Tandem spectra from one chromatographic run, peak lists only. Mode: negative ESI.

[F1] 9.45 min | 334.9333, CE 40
61.988 47
92.077 4
146.966 22
201.071 34
202.079 97
203.087 100
209.897 3

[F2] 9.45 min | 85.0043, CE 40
53.518 100
55.198 77
61.103 99
62.545 78

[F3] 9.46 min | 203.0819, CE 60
59.014 15
78.945 12
161.008 11
188.066 12
201.072 100

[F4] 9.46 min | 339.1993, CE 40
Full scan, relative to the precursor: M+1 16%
61.988 6
101.995 3
117.948 4
183.012 47
201.072 36
202.056 6
202.079 94
203.051 4
203.087 100
339.200 93

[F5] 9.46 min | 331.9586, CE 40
61.988 53
140.948 3
143.992 10
201.071 35
202.079 100
202.980 4
203.087 91
249.955 5

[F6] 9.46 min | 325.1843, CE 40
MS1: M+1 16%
62.008 4
80.925 4
161.170 4
183.012 35
184.020 4
201.072 36
202.079 100
203.087 94
305.283 4
325.185 87

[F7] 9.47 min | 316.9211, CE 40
61.988 22
79.069 3
115.002 3
116.929 5
119.941 3
146.966 15
201.072 27
202.079 100
202.978 3
203.087 100

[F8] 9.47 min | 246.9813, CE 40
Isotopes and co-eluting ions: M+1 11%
59.014 28
61.989 3
141.017 11
201.072 35
202.079 100
203.087 92

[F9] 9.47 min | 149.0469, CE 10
61.988 100
63.993 70
149.047 43

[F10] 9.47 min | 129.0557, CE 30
51.377 86
51.783 87
75.366 96
81.697 99
89.301 92
129.057 100

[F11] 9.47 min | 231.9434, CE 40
61.021 3
61.988 100
89.917 3
146.966 31
163.204 2
201.071 26
202.079 84
202.977 5
203.087 87

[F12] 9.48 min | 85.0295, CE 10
57.993 31
71.050 12
85.030 100

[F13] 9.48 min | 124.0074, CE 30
79.958 22
124.008 100

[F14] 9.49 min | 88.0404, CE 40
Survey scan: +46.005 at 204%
68.721 7
73.625 8
83.048 6
83.867 7
88.040 100

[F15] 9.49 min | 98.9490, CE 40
59.014 17
73.684 3
98.949 100

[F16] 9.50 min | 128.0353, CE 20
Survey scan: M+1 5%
57.266 3
78.147 3
81.937 3
128.036 100

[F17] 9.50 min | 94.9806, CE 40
76.970 100
94.981 82

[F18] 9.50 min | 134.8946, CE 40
53.957 4
65.015 6
66.010 74
92.026 13
93.021 30
99.925 4
108.032 39
134.895 100

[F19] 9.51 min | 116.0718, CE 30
58.021 100

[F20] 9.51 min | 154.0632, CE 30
52.011 96
53.034 79
61.041 89
67.079 79
68.076 70
82.029 83
91.988 94
107.859 90
111.897 81
115.876 78
120.992 100
121.075 81
138.148 85

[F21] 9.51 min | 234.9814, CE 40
54.077 5
83.898 5
94.911 5
102.955 5
136.874 5
201.072 83
202.079 100
203.087 76

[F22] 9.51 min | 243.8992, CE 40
63.337 4
81.374 4
102.438 4
102.486 5
121.250 4
201.072 77
202.079 100
203.087 68

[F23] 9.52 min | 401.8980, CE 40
201.071 100
202.079 93
203.087 74
233.203 5

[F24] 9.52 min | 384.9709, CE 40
194.948 6
201.071 100
202.079 94
203.088 70

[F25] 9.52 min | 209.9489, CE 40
84.991 16
201.071 100
202.079 86
203.088 56

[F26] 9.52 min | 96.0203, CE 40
73.774 2
96.021 100

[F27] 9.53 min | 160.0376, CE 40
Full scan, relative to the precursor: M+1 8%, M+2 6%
66.010 36
84.949 11
133.027 100
160.040 69

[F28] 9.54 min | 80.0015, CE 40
54.010 2
80.002 100

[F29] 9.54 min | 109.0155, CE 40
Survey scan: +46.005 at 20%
63.603 8
66.010 8
102.229 6
109.016 100

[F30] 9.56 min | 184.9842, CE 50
50.911 91
78.529 81
131.650 95
145.226 100

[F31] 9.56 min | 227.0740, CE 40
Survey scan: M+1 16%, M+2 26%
52.006 2
94.873 3
201.072 100
201.096 3
202.079 62
203.088 34

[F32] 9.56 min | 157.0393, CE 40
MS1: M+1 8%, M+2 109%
60.573 24
64.245 28
74.112 26
89.775 26
92.837 23
105.429 24
121.153 26
157.041 100

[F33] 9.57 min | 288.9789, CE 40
50.952 3
79.055 3
121.090 3
136.864 3
201.072 100
202.079 74
203.088 43
219.083 4
287.022 3

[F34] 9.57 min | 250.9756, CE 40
51.978 2
62.920 2
84.991 16
201.072 100
202.079 70
203.088 39
219.082 3

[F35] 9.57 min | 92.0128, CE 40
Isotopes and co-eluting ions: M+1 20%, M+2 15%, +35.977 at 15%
65.015 38
66.010 100
90.122 15

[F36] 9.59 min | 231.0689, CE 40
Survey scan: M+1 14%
53.357 2
55.511 2
60.402 2
96.267 2
201.072 100
202.079 57
203.088 30

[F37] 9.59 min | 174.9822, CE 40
108.991 100
134.698 66

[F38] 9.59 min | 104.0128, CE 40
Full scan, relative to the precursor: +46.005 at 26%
82.362 4
104.013 100

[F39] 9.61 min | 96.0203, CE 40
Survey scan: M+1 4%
51.485 2
56.463 2
56.742 2
61.141 2
69.010 3
70.133 2
96.021 100

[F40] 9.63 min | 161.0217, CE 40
66.028 100

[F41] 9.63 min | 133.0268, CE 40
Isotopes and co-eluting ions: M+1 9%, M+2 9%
66.010 29
133.028 100

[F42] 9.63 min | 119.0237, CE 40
66.010 100
92.014 20
93.021 36
119.021 8

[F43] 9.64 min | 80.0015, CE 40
52.491 2
56.823 2
80.002 100

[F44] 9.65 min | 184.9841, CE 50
66.039 93
82.745 88
95.306 100
97.416 87
106.091 89

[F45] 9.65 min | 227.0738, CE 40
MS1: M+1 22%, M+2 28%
62.067 2
201.072 100
202.079 54
203.088 32
219.082 2

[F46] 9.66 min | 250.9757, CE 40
84.991 16
201.072 100
201.097 3
202.079 55
203.088 31
250.979 2

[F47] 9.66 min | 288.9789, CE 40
188.035 2
201.073 100
201.097 3
202.079 55
203.089 25
219.084 3

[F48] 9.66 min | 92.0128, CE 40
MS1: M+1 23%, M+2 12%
65.015 67
66.010 100
82.608 22

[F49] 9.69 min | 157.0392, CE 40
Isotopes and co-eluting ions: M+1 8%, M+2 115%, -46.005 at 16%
50.483 100
54.949 86
55.603 97
59.944 78
79.287 88
140.384 80

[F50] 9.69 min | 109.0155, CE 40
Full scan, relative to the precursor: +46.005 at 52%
53.287 6
54.238 5
65.077 6
79.769 6
84.700 6
88.074 6
109.016 100

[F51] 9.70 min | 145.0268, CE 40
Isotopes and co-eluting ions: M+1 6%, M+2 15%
66.010 48
77.678 17
87.365 17
119.367 19
145.028 100

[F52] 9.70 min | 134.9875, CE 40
50.987 5
66.010 100
83.037 5
93.021 53
108.032 45
134.989 13

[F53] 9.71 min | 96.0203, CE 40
62.430 2
63.059 2
90.882 2
96.021 100

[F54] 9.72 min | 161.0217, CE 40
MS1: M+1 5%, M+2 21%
125.795 77
147.459 76
161.024 100

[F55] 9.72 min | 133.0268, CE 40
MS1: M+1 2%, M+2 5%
58.073 17
133.028 100

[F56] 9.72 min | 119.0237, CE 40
54.788 44
55.232 38
66.010 100
78.212 42
93.022 92
106.697 53

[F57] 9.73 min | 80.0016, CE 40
80.002 100

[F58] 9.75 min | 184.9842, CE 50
53.594 100
114.437 94
162.730 96
183.420 84

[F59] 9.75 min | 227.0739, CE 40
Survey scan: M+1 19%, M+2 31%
57.961 2
201.073 100
201.097 3
202.079 62
203.089 27

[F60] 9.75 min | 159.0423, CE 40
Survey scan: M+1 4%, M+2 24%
52.361 31
64.219 33
66.389 34
101.127 35
159.044 100

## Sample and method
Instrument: Thermo Orbitrap Exploris 120
Preparation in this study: 25 mg colon homogenized in 80% methanol, extracted at -20°C, dried, reconstituted; HILIC (Atlantis BEH Z-HILIC) LC-MS on Orbitrap Exploris 120, negative ESI, m/z 70-1050; pooled QC.
Method: QC scan range m/z 70-1050
Run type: pooled QC
This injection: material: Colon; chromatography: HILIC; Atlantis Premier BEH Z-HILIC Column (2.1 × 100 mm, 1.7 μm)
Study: Untargeted metabolomics of the colon tissues from TIGARf/f mice and TIGARf/fVil1-Cre mice
